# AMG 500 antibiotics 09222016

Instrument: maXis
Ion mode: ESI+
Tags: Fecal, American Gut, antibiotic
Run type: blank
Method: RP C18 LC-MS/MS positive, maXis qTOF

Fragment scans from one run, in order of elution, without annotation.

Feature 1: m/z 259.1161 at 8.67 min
90.0562 2
97.0586 2
214.1717 2
259.1163 100

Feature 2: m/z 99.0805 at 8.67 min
98.9841 100
99.0338 5
99.0557 10
99.0809 73

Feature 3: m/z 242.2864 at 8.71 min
85.0300 4
85.0988 7
99.1187 9
123.1163 4
135.0803 3
141.0936 3
151.1114 3
226.1748 5
242.2847 100

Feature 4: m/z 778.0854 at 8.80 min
83.0810 6
115.0767 5
117.0890 7
226.9365 5
227.2022 5
233.1723 6
243.9420 11
246.9204 12
266.9304 6
317.9384 7
429.9562 6
469.9759 4
541.9679 7
561.9779 13
693.9920 100
695.0032 11
736.0372 45
778.0856 8

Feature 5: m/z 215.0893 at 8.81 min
126.0910 2
135.1150 2
140.1151 3
173.1146 2
213.0787 2
215.0892 100

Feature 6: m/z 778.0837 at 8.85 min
99.0827 8
175.1303 5
182.9734 5
243.9406 11
245.9393 9
246.9223 9
264.9375 5
317.9464 10
449.9570 7
469.9668 6
541.9612 5
561.9788 9
579.9780 5
581.9873 5
693.9916 100
694.9922 12
736.0352 16
778.0896 6

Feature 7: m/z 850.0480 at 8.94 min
243.9427 4
245.9388 7
543.9608 4
563.9643 3
675.9804 6
808.0007 100
809.0073 12
850.0474 10

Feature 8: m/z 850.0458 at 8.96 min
175.1349 4
245.9388 8
246.9223 5
675.9778 7
808.0001 100
809.0051 13
850.0446 11

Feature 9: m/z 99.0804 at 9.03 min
98.9843 85
99.0791 100

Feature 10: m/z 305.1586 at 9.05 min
85.1018 14
102.0926 11
123.0804 18
133.0878 8
199.1692 22
200.1633 13
239.1773 11
260.2385 9
303.1370 100
303.2515 14
305.1591 92

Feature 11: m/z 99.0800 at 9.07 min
83.0257 6
99.0803 100

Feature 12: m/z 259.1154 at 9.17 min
135.0406 2
190.0813 3
216.0941 3
259.1166 100

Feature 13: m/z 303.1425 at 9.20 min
232.0584 9
259.0892 9
301.1239 37
303.1410 100

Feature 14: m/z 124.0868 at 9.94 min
95.0873 10
124.0862 100

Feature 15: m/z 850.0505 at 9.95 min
175.9857 4
210.9152 3
229.9563 3
299.9403 3
359.9422 5
429.9547 4
543.9516 3
655.9900 4
675.9848 11
808.0025 100
809.0012 14
850.0461 8

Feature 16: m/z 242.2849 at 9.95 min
82.5504 13
98.3485 11
154.0303 4
242.2820 100

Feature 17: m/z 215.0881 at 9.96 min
197.1679 9
215.0898 100

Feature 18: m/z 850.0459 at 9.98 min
185.9492 3
212.9159 5
228.9110 3
243.9441 3
245.9387 8
246.9235 3
299.9306 3
543.9539 4
563.9653 5
675.9832 7
807.9999 100
809.0032 16
810.0048 3
850.0430 12

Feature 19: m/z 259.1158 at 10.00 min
123.0783 10
172.1275 4
173.0974 3
175.1274 3
206.8674 4
257.2922 3
259.1148 100

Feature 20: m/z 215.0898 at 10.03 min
95.0843 22
179.1464 10
215.0915 100

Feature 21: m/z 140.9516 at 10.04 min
110.9511 9
123.0442 10
126.9716 21
140.9508 100

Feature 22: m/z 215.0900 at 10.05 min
121.0284 8
160.0793 5
174.1017 8
215.0902 100

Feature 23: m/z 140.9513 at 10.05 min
126.9710 25
128.9559 9
140.9518 100

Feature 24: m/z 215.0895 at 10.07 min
105.0698 4
117.0694 4
153.1524 6
161.1352 9
179.1460 4
198.0511 4
198.1850 5
215.0916 100

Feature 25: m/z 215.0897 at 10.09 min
97.1022 3
130.0611 7
204.8992 3
208.0415 5
215.0899 100

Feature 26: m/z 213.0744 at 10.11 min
83.0859 13
135.1153 9
195.1211 8
196.1168 7
213.0732 100

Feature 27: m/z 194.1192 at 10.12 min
87.0425 9
88.0489 8
89.0591 27
102.9501 10
134.0692 5
135.0426 37
178.9931 8
194.1169 100

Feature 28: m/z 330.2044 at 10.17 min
83.0591 21
93.0668 5
123.1070 6
124.0859 45
125.0704 8
145.0441 7
148.0854 12
150.0650 6
165.1130 22
166.0987 6
189.1159 9
194.9325 5
207.1253 100
208.1265 15
214.8694 13
215.1423 5
231.1319 9
308.9061 12

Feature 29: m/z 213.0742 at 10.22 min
115.9625 8
119.0867 10
129.9384 8
130.9105 8
133.0838 9
134.0883 8
151.0018 10
151.0975 8
162.0088 37
163.1465 11
170.0134 9
170.9161 9
177.1101 7
186.8772 9
192.9108 8
195.1228 47
210.9359 9
213.0757 100

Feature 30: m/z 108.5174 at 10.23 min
87.0062 19
88.0069 10
89.0091 7
89.9513 10
94.0111 8
95.0096 11
96.0085 32
97.0075 28
97.9537 10
98.0100 35
102.9710 11
104.0167 10
105.0469 7
106.0153 100
107.0148 32

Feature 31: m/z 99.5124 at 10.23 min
87.0031 7
88.0043 17
88.0240 3
89.0037 4
96.0105 5
97.0096 100
97.1040 5
98.0070 28

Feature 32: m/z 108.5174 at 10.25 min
80.9388 5
86.0066 12
87.0050 31
88.0053 6
88.1109 5
95.0132 18
96.0094 10
97.0106 65
97.9489 6
98.0140 78
98.8756 5
98.9548 7
103.0428 6
105.0154 7
105.8787 5
106.0142 100
106.0558 5
107.0111 25

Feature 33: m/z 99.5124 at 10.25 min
87.0035 4
88.0045 16
89.0018 6
92.9468 4
96.0083 3
97.0096 100
98.0079 21

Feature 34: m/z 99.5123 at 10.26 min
88.0036 10
96.0084 5
97.0097 100
98.0074 21

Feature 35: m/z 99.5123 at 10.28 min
88.0039 19
89.0021 4
96.0082 8
97.0094 100
98.0078 17

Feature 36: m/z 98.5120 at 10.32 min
87.0039 52
88.0032 7
90.9489 8
95.0128 6
96.0098 100
97.0098 51

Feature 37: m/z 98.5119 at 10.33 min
87.0039 65
88.0043 6
88.0236 5
95.0102 6
96.0092 100
97.0094 43

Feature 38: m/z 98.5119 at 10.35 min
86.0051 6
87.0037 52
88.0045 6
88.0244 6
90.9464 3
95.0119 4
96.0095 100
97.0094 28

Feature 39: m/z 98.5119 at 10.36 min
87.0041 48
88.0034 4
88.0218 6
90.9456 5
96.0094 100
97.0104 20

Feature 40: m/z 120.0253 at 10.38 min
85.0094 26
96.9385 50
97.0071 40
100.0113 45
102.9278 23
103.9519 47
105.9394 36
113.9513 33
114.0185 100
114.9511 29
115.0109 47
117.9369 31

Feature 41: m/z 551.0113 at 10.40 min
95.0116 17
115.9599 62
131.9745 23
133.9720 100
151.9793 70
245.9361 23
247.9352 51
250.9125 27
320.9102 18
470.9828 17
471.9904 23
480.9899 44
481.9914 17
526.9926 48
527.9971 53
533.5096 17
536.9981 77
537.4952 24

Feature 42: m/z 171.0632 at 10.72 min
83.0469 2
91.0629 2
105.9537 2
114.9729 3
117.9469 2
119.9528 2
120.9686 2
125.9740 2
130.9668 5
131.9726 5
141.9574 2
148.9778 19
149.9369 2
156.9766 3
158.9601 2
162.0067 2
167.9680 5
171.0631 100

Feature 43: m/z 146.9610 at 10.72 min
87.0428 16
98.9991 12
107.9494 23
108.9578 32
109.0381 14
113.0359 18
114.9711 25
118.9390 10
128.9504 59
134.0305 17
137.0219 21
141.9576 11
146.9618 100

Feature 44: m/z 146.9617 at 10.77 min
86.0579 12
87.0438 8
88.9520 16
114.9705 19
115.9694 8
117.9475 11
120.0236 9
128.9525 25
129.9468 10
133.0211 12
134.9569 9
135.0333 8
136.0066 15
138.9715 8
146.9600 100

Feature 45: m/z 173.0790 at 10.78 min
89.9376 4
107.9496 5
117.0126 3
117.0700 4
119.9517 4
122.0194 8
125.9658 3
126.9286 4
130.9666 7
131.9264 5
144.9761 3
148.9764 47
149.0213 4
149.9422 8
150.0115 10
150.9725 3
167.9471 4
173.0790 100

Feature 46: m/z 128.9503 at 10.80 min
92.9006 13
93.9540 19
103.9962 17
105.9779 15
114.9720 100
117.9664 8
118.9636 11
125.9604 6
128.9473 94

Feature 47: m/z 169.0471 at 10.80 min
84.9501 14
85.9621 11
89.0509 11
103.9699 7
107.9431 7
114.9729 10
135.0014 14
138.9894 9
144.9607 9
144.9886 9
146.9584 17
146.9818 13
149.0149 7
151.0967 100
152.0200 12
152.1011 9
153.9888 12
169.0473 57

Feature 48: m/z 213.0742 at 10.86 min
84.9595 7
89.0570 8
118.9499 5
125.9874 7
131.9283 10
135.1144 6
143.9962 12
146.9778 7
162.0095 21
167.1122 6
167.9479 9
168.9310 5
181.9179 5
195.0759 7
195.1208 29
195.8956 8
203.9377 8
213.0729 100

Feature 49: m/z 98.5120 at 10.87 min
77.9982 5
87.0036 54
90.9464 7
95.0104 5
96.0092 100
97.0089 12

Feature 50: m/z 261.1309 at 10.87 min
95.9743 6
105.0332 5
111.9865 8
134.1033 4
141.9695 4
146.9731 6
158.0030 4
167.0352 4
178.9215 4
195.9882 4
199.8735 5
202.8583 5
227.8961 6
242.8625 5
245.9153 4
256.9172 5
259.1135 22
261.1297 100

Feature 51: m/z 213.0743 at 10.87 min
84.9573 5
110.9772 6
133.0891 7
144.0055 9
149.9449 7
162.0091 9
162.9089 5
167.0325 11
167.9536 13
168.0064 5
169.9044 7
178.9953 6
181.0019 5
182.9187 8
195.1230 27
200.9423 10
203.9360 17
213.0737 100

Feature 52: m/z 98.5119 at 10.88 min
78.0007 6
87.0040 47
96.0086 100
97.0084 4

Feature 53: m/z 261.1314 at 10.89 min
150.9845 6
161.9798 2
176.9138 5
181.9117 3
190.8699 7
199.1759 14
202.0435 3
215.9036 6
219.9263 5
231.9019 4
234.9042 3
238.9433 5
254.8235 8
255.9137 4
259.1135 9
261.1332 100

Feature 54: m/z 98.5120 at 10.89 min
77.9990 5
86.0065 4
86.9550 3
87.0042 47
90.9472 8
95.0116 10
96.0093 100

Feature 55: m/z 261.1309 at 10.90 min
93.9495 5
109.1003 5
127.8923 5
149.0175 5
156.0914 5
179.9697 5
188.9504 4
199.1601 7
209.9047 3
213.0665 6
214.9266 4
215.0299 6
234.9481 3
237.0563 3
239.8793 3
255.8324 4
259.1164 25
261.1320 100

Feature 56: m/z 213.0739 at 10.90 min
84.9590 42
89.0578 12
95.0490 10
102.9697 27
112.1276 11
133.0870 11
149.0972 9
151.1001 13
169.1265 8
170.9094 10
176.9783 9
185.9253 9
186.9339 15
187.9762 11
195.1249 59
196.1836 10
200.9204 15
213.0705 100

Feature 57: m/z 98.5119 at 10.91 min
86.0061 12
86.0262 3
86.8990 4
87.0036 57
87.0945 3
87.1061 4
95.0279 4
96.0092 100
97.0062 3

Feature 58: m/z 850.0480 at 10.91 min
182.9713 5
185.9512 7
212.9230 8
230.9302 4
232.9252 4
245.9367 15
246.9229 12
248.9184 5
299.9237 5
320.9185 5
431.9536 5
451.9589 5
563.9655 6
675.9808 8
693.9770 5
808.0023 100
809.0054 19
850.0498 18

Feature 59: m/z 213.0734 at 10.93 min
84.9594 11
97.1025 11
102.9668 9
120.9870 13
131.9730 10
133.0899 9
149.9411 17
150.9468 10
151.0961 16
159.1182 12
162.0050 18
165.9762 11
169.0945 11
169.9361 10
186.9356 17
195.1255 35
210.9362 11
213.0740 100

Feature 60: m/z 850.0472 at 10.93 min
236.9594 5
245.9382 8
248.9152 4
319.9332 5
431.9477 3
655.9810 4
675.9871 8
807.9998 100
809.0017 13
850.0449 16
